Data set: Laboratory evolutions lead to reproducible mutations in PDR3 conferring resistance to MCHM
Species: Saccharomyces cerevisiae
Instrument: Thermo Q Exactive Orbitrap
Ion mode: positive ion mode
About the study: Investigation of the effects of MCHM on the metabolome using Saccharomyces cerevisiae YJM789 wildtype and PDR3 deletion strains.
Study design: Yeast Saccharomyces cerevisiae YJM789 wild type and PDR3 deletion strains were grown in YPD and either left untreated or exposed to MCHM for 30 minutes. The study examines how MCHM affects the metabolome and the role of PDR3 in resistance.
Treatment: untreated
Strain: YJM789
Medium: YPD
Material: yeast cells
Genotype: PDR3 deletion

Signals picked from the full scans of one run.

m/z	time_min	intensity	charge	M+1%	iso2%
374.130	0.69	2.4e5	-	-	-
350.327	0.69	1.7e5	-	-	-
229.118	0.69	1.7e5	-	-	-
301.998	0.69	1.6e5	-	-	-
245.129	0.69	1.2e5	-	-	-
126.103	0.69	1.1e5	-	-	-
116.082	0.69	1.1e5	-	-	-
278.114	0.69	1.1e5	-	-	-
199.181	0.69	9.7e4	-	-	-
112.021	0.69	9.7e4	-	-	-
348.238	0.69	7.9e4	-	-	-
227.118	0.71	4.5e5	-	-	-
155.118	0.71	4.0e5	-	-	-
342.270	0.71	3.4e5	-	-	-
239.176	0.71	3.1e5	-	-	-
212.065	0.71	1.6e5	-	-	-
230.118	0.71	1.5e5	-	-	-
244.191	0.71	1.5e5	-	-	-
58.066	0.72	1.7e6	-	-	-
219.113	0.72	7.4e5	-	-	-
131.061	0.72	3.6e5	-	-	-
145.049	0.72	3.3e5	-	-	-
399.272	0.72	2.2e5	-	-	-
406.389	0.72	2.1e5	-	-	-
71.086	0.72	2.1e5	-	-	-
184.170	0.72	1.3e5	-	-	-
378.358	0.72	1.3e5	-	-	-
384.295	0.72	1.0e5	-	-	-
158.191	0.72	9.3e4	-	-	-
383.204	0.72	9.0e4	-	-	-
130.087	0.73	6.2e5	-	-	-
179.118	0.73	5.7e5	-	-	-
369.298	0.73	5.6e5	-	-	-
181.010	0.73	4.5e5	-	-	-
136.076	0.73	3.8e5	-	-	-
413.324	0.73	3.8e5	-	-	-
129.139	0.73	2.5e5	-	-	-
182.104	0.73	1.8e5	-	-	-
399.308	0.73	1.4e5	-	-	-
354.276	0.73	1.4e5	-	-	-
425.367	0.73	1.3e5	-	-	-
218.108	0.73	1.3e5	-	-	-
540.447	0.73	1.2e5	-	-	-
196.126	0.73	1.1e5	-	-	-
157.109	0.73	1.1e5	-	-	-
205.121	0.75	1.6e6	-	-	-
105.070	0.75	1.0e6	-	-	-
261.131	0.75	7.0e5	-	-	-
242.079	0.75	6.8e5	-	-	-
175.002	0.75	4.7e5	-	-	-
190.083	0.75	2.7e5	-	-	-
200.055	0.75	2.4e5	-	-	-
178.072	0.75	2.3e5	-	-	-
136.087	0.75	2.1e5	-	-	-
386.296	0.75	1.9e5	-	-	-
570.458	0.75	1.8e5	-	-	-
473.345	0.75	1.5e5	-	-	-
315.178	0.75	1.4e5	-	-	-
443.298	0.75	1.3e5	-	-	-
126.067	0.75	9.7e4	-	-	-
58.066	0.76	2.6e6	-	-	-
59.074	0.76	1.3e6	-	-	-
195.113	0.76	8.8e5	-	-	-
138.043	0.76	7.8e5	-	-	-
429.221	0.76	5.7e5	-	-	-
331.209	0.76	5.4e5	-	-	-
51.031	0.76	4.4e5	-	-	-
429.319	0.76	3.9e5	-	-	-
167.032	0.76	2.3e5	-	-	-
457.350	0.76	2.3e5	-	-	-
294.093	0.76	2.2e5	-	-	-
311.083	0.76	2.2e5	-	-	-
147.077	0.76	1.6e5	-	-	-
326.378	0.76	1.4e5	-	-	-
270.316	0.76	9.7e4	-	-	-
183.092	0.77	2.0e6	1	19	-
330.166	0.77	1.5e6	1	20	-
204.137	0.77	1.4e6	-	-	-
138.092	0.77	8.9e5	-	-	-
273.167	0.77	8.6e5	1	13	-
307.223	0.77	8.2e5	-	-	-
204.140	0.77	6.3e5	-	-	-
204.105	0.77	4.6e5	-	-	-
352.148	0.77	4.2e5	-	-	-
208.134	0.77	3.1e5	-	-	-
284.064	0.77	2.8e5	-	-	-
189.087	0.77	1.8e5	-	-	-
156.139	0.77	1.7e5	-	-	-
397.208	0.77	1.4e5	-	-	-
271.152	0.77	1.4e5	-	-	-
106.040	0.77	1.2e5	-	-	-
388.394	0.77	1.2e5	-	-	-
117.111	0.77	1.0e5	-	-	-
680.480	0.77	9.8e4	-	-	-
97.077	0.79	1.0e6	-	-	-
113.108	0.79	9.2e5	-	-	-
385.293	0.79	8.4e5	-	-	-
180.102	0.79	7.4e5	-	-	-
101.108	0.79	3.6e5	-	-	-
152.071	0.79	3.1e5	-	-	-
191.066	0.79	2.7e5	-	-	-
174.149	0.79	1.7e5	-	-	-
259.152	0.79	1.1e5	-	-	-
329.194	0.79	8.2e4	-	-	-
197.129	0.80	1.8e6	1	12	-
118.066	0.80	1.2e6	-	-	-
129.103	0.80	1.2e6	-	-	-
173.202	0.80	9.9e5	-	-	-
163.123	0.80	8.2e5	-	-	-
231.098	0.80	7.6e5	-	-	-
139.087	0.80	7.1e5	-	-	-
128.107	0.80	4.7e5	-	-	-
440.373	0.80	4.2e5	-	-	-
123.094	0.80	3.6e5	-	-	-
103.055	0.80	3.5e5	-	-	-
221.059	0.80	3.5e5	-	-	-
275.061	0.80	2.4e5	-	-	-
225.160	0.80	2.3e5	-	-	-
77.039	0.80	2.0e5	-	-	-
443.334	0.80	1.7e5	-	-	-
65.014	0.80	1.6e5	-	-	-
285.335	0.80	1.5e5	-	-	-
484.400	0.80	1.5e5	-	-	-
389.251	0.80	1.4e5	-	-	-
203.148	0.80	1.3e5	-	-	-
468.405	0.80	1.3e5	-	-	-
487.361	0.80	1.2e5	-	-	-
130.123	0.80	9.2e4	-	-	-
91.055	0.80	8.8e4	-	-	-
181.145	0.81	1.2e6	-	-	-
122.092	0.81	5.3e5	-	-	-
221.129	0.81	5.2e5	-	-	-
536.301	0.81	2.9e5	-	-	-
229.141	0.81	2.5e5	-	-	-
192.102	0.81	1.8e5	-	-	-
233.129	0.81	1.6e5	-	-	-
383.277	0.81	1.4e5	-	-	-
114.128	0.81	1.3e5	-	-	-
75.094	0.81	1.1e5	-	-	-
132.003	0.81	1.1e5	-	-	-
498.327	0.81	1.0e5	-	-	-
393.377	0.81	9.9e4	-	-	-
124.076	0.83	2.0e6	1	7	-
72.082	0.83	1.4e6	-	-	-
141.102	0.83	8.0e5	-	-	-
236.128	0.83	3.4e5	-	-	-
149.056	0.83	2.2e5	-	-	-
280.166	0.83	1.7e5	-	-	-
101.116	0.83	1.6e5	-	-	-
370.301	0.83	1.3e5	-	-	-
432.296	0.83	1.1e5	-	-	-
115.051	0.83	9.7e4	-	-	-
341.266	0.84	1.5e6	-	-	-
109.077	0.84	5.2e5	-	-	-
265.097	0.84	4.2e5	-	-	-
181.097	0.84	4.1e5	-	-	-
107.967	0.84	3.7e5	-	-	-
147.115	0.84	3.7e5	-	-	-
87.092	0.84	2.8e5	-	-	-
87.045	0.84	2.6e5	-	-	-
168.100	0.84	2.4e5	-	-	-
148.994	0.84	2.4e5	-	-	-
249.108	0.84	2.0e5	-	-	-
295.152	0.84	1.9e5	-	-	-
271.090	0.84	1.4e5	-	-	-
311.147	0.84	1.3e5	-	-	-
369.225	0.84	1.1e5	-	-	-
468.420	0.84	1.1e5	-	-	-
144.113	0.84	1.1e5	-	-	-
427.303	0.84	1.1e5	-	-	-
245.129	0.84	9.6e4	-	-	-
166.087	0.85	2.3e6	1	11	-
133.076	0.85	1.9e6	1	8	-
155.129	0.85	1.9e6	-	-	-
124.087	0.85	1.4e6	-	-	-
217.105	0.85	1.3e6	-	-	-
202.144	0.85	1.0e6	-	-	-
229.155	0.85	1.0e6	-	-	-
188.128	0.85	6.5e5	-	-	-
207.113	0.85	4.2e5	-	-	-
305.157	0.85	4.0e5	-	-	-
215.126	0.85	3.6e5	-	-	-
195.161	0.85	2.9e5	-	-	-
355.246	0.85	2.5e5	-	-	-
114.103	0.85	2.2e5	-	-	-
520.349	0.85	1.5e5	-	-	-
408.259	0.85	1.4e5	-	-	-
405.174	0.85	1.3e5	-	-	-
548.379	0.85	1.3e5	-	-	-
245.100	0.85	1.2e5	-	-	-
336.202	0.85	1.1e5	-	-	-
318.191	0.85	1.1e5	-	-	-
362.217	0.85	1.1e5	-	-	-
311.220	0.85	1.0e5	-	-	-
374.254	0.85	9.1e4	-	-	-
244.191	0.85	8.1e4	-	-	-
120.066	0.85	7.9e4	-	-	-
144.102	0.87	2.5e6	1	8	-
241.155	0.87	7.9e5	-	-	-
383.193	0.87	2.1e5	-	-	-
289.154	0.87	1.8e5	-	-	-
364.233	0.87	1.7e5	-	-	-
215.139	0.87	1.6e5	-	-	-
448.291	0.87	1.2e5	-	-	-
199.144	0.87	1.1e5	-	-	-
189.102	0.87	1.1e5	-	-	-
154.106	0.87	1.1e5	-	-	-
224.128	0.87	8.5e4	-	-	-
466.301	0.87	8.2e4	-	-	-
462.306	0.87	8.0e4	-	-	-
106.069	0.88	1.2e6	-	-	-
89.043	0.88	3.5e5	-	-	-
213.103	0.88	2.5e5	-	-	-
225.124	0.88	2.4e5	-	-	-
579.387	0.88	1.9e5	-	-	-
227.139	0.88	1.8e5	-	-	-
404.264	0.88	1.7e5	-	-	-
602.463	0.88	1.4e5	-	-	-
88.088	0.88	1.4e5	-	-	-
711.393	0.88	1.2e5	-	-	-
344.316	0.88	1.0e5	-	-	-
418.244	0.88	1.0e5	-	-	-
145.076	0.88	9.9e4	-	-	-
144.081	0.89	9.6e5	-	-	-
357.177	0.89	7.0e5	1	20	-
161.108	0.89	6.6e5	-	-	-
160.108	0.89	4.8e5	-	-	-
164.093	0.89	4.1e5	-	-	-
346.223	0.89	2.9e5	-	-	-
125.071	0.89	1.9e5	-	-	-
352.233	0.89	1.5e5	-	-	-
708.511	0.89	1.5e5	-	-	-
369.188	0.89	1.3e5	-	-	-
313.163	0.89	1.0e5	-	-	-
320.288	0.89	9.8e4	-	-	-
380.228	0.89	9.5e4	-	-	-
385.183	0.89	8.6e4	-	-	-
158.191	0.89	7.5e4	-	-	-
287.147	0.89	7.4e4	-	-	-
156.113	0.91	1.3e6	-	-	-
85.077	0.91	9.1e5	-	-	-
137.071	0.91	9.0e5	-	-	-
102.092	0.91	7.5e5	-	-	-
100.088	0.91	6.7e5	-	-	-
460.270	0.91	6.5e5	1	31	-
174.124	0.91	6.3e5	-	-	-
80.949	0.91	3.7e5	-	-	-
379.159	0.91	3.4e5	-	-	-
173.079	0.91	3.0e5	-	-	-
246.207	0.91	2.4e5	-	-	-
231.113	0.91	2.2e5	-	-	-
329.157	0.91	1.9e5	-	-	-
284.124	0.91	1.8e5	-	-	-
61.042	0.91	1.8e5	-	-	-
228.098	0.91	1.7e5	-	-	-
314.208	0.91	1.3e5	-	-	-
191.082	0.91	1.3e5	-	-	-
340.224	0.91	1.3e5	-	-	-
546.400	0.91	1.2e5	-	-	-
185.129	0.91	1.1e5	-	-	-
231.084	0.91	9.7e4	-	-	-
392.228	0.91	9.1e4	-	-	-
158.154	0.92	1.2e6	-	-	-
191.049	0.92	9.1e5	-	-	-
177.051	0.92	8.3e5	-	-	-
221.015	0.92	3.1e5	-	-	-
258.109	0.92	2.7e5	-	-	-
161.071	0.92	1.5e5	-	-	-
154.038	0.92	1.4e5	-	-	-
239.225	0.92	1.2e5	-	-	-
119.061	0.92	1.2e5	-	-	-
390.248	0.92	1.1e5	-	-	-
143.118	0.92	1.0e5	-	-	-
184.097	0.93	9.1e5	-	-	-
194.068	0.93	6.4e5	-	-	-
252.013	0.93	4.0e5	-	-	-
152.071	0.93	2.8e5	-	-	-
171.113	0.93	1.4e5	-	-	-
314.085	0.93	1.4e5	-	-	-
64.019	0.93	1.4e5	-	-	-
418.146	0.93	1.1e5	-	-	-
172.072	0.95	1.6e6	-	-	-
81.034	0.95	1.1e6	-	-	-
141.999	0.95	3.6e5	-	-	-
205.097	0.95	3.1e5	-	-	-
98.061	0.95	2.8e5	-	-	-
146.093	0.95	2.7e5	-	-	-
145.109	0.95	2.3e5	-	-	-
201.233	0.95	2.3e5	-	-	-
186.039	0.95	2.2e5	-	-	-
358.161	0.95	1.3e5	-	-	-
245.136	0.95	1.1e5	-	-	-
141.091	0.95	9.5e4	-	-	-
140.082	0.95	9.4e4	-	-	-
116.144	0.95	8.6e4	-	-	-
164.057	0.96	1.3e6	-	-	-
210.113	0.96	5.0e5	-	-	-
194.104	0.96	2.7e5	-	-	-
269.150	0.96	1.6e5	-	-	-
268.166	0.96	1.3e5	-	-	-
149.071	0.96	9.3e4	-	-	-
137.096	0.96	8.4e4	-	-	-
397.220	0.96	8.3e4	-	-	-
259.093	0.97	1.7e6	1	11	16
282.120	0.97	7.1e5	-	-	-
169.097	0.97	6.2e5	-	-	-
205.065	0.97	5.0e5	-	-	-
90.092	0.97	4.3e5	-	-	-
254.150	0.97	2.7e5	-	-	-
303.057	0.97	2.2e5	-	-	-
247.093	0.97	1.8e5	-	-	-
167.082	0.97	1.6e5	-	-	-
141.066	0.97	1.4e5	-	-	-
269.075	0.97	1.3e5	-	-	-
239.139	0.97	1.2e5	-	-	-
116.082	0.97	1.1e5	-	-	-
211.194	0.97	8.7e4	-	-	-
82.049	0.97	8.5e4	-	-	-
217.082	0.99	9.2e5	-	-	-
96.045	0.99	9.1e5	-	-	-
277.103	0.99	4.4e5	-	-	-
71.061	0.99	4.2e5	-	-	-
186.088	0.99	4.1e5	-	-	-
169.061	0.99	3.3e5	-	-	-
493.229	0.99	2.0e5	-	-	-
134.118	0.99	1.9e5	-	-	-
127.087	0.99	1.9e5	-	-	-
261.046	0.99	1.8e5	-	-	-
272.161	0.99	1.6e5	-	-	-
299.085	0.99	1.6e5	-	-	-
151.087	0.99	1.4e5	-	-	-
264.108	0.99	1.1e5	-	-	-
58.066	1.00	1.6e6	-	-	-
216.098	1.00	4.6e5	-	-	-
462.196	1.00	2.2e5	-	-	-
175.072	1.00	1.5e5	-	-	-
289.041	1.00	1.3e5	-	-	-
151.097	1.00	1.0e5	-	-	-
118.081	1.01	2.2e6	1	7	5
196.097	1.01	1.6e6	1	12	-
118.080	1.01	8.1e5	-	-	-
175.087	1.01	7.3e5	-	-	-
154.086	1.01	6.3e5	-	-	-
440.214	1.01	5.7e5	-	-	-
118.079	1.01	4.8e5	-	-	-
61.049	1.01	1.8e5	-	-	-
130.065	1.01	1.2e5	-	-	-
176.038	1.01	1.1e5	-	-	-
243.113	1.03	2.3e6	1	14	-
245.161	1.03	1.0e6	-	-	-
219.207	1.03	8.1e5	-	-	-
313.176	1.03	7.3e5	1	19	-
360.192	1.03	4.7e5	-	-	-
263.197	1.03	2.8e5	-	-	-
184.108	1.03	2.5e5	-	-	-
191.176	1.03	2.2e5	-	-	-
252.007	1.03	1.8e5	-	-	-
198.027	1.03	1.8e5	-	-	-
284.080	1.03	1.7e5	-	-	-
343.161	1.03	1.5e5	-	-	-
159.028	1.03	1.3e5	-	-	-
215.103	1.03	1.3e5	-	-	-
222.113	1.03	1.1e5	-	-	-
300.192	1.03	1.1e5	-	-	-
119.084	1.04	2.0e6	1	6	-
59.074	1.04	1.9e6	-	-	-
307.044	1.04	6.0e5	-	-	-
537.169	1.04	5.2e5	-	-	-
332.097	1.04	3.5e5	-	-	-
221.186	1.04	3.5e5	-	-	-
138.043	1.04	3.4e5	-	-	-
321.202	1.04	3.4e5	-	-	-
236.163	1.04	2.9e5	-	-	-
174.113	1.04	2.8e5	-	-	-
133.033	1.04	1.9e5	-	-	-
258.145	1.04	1.9e5	-	-	-
199.087	1.04	1.7e5	-	-	-
121.975	1.04	1.6e5	-	-	-
166.098	1.04	1.2e5	-	-	-
178.073	1.04	1.2e5	-	-	-
103.070	1.04	1.0e5	-	-	-
153.114	1.04	9.9e4	-	-	-
245.077	1.05	8.1e5	-	-	-
455.214	1.05	6.7e5	-	-	-
346.234	1.05	6.0e5	-	-	-
83.058	1.05	4.0e5	-	-	-
273.121	1.05	3.9e5	-	-	-
211.144	1.05	3.3e5	-	-	-
181.015	1.05	2.9e5	-	-	-
174.957	1.05	2.6e5	-	-	-
215.984	1.05	2.6e5	-	-	-
428.178	1.05	1.5e5	-	-	-
318.280	1.05	1.3e5	-	-	-
289.126	1.05	1.2e5	-	-	-
217.980	1.05	1.2e5	-	-	-
427.303	1.05	9.8e4	-	-	-
132.532	1.07	1.6e6	-	-	-
74.072	1.07	5.8e5	-	-	-
216.981	1.07	3.1e5	-	-	-
120.026	1.07	2.3e5	-	-	-
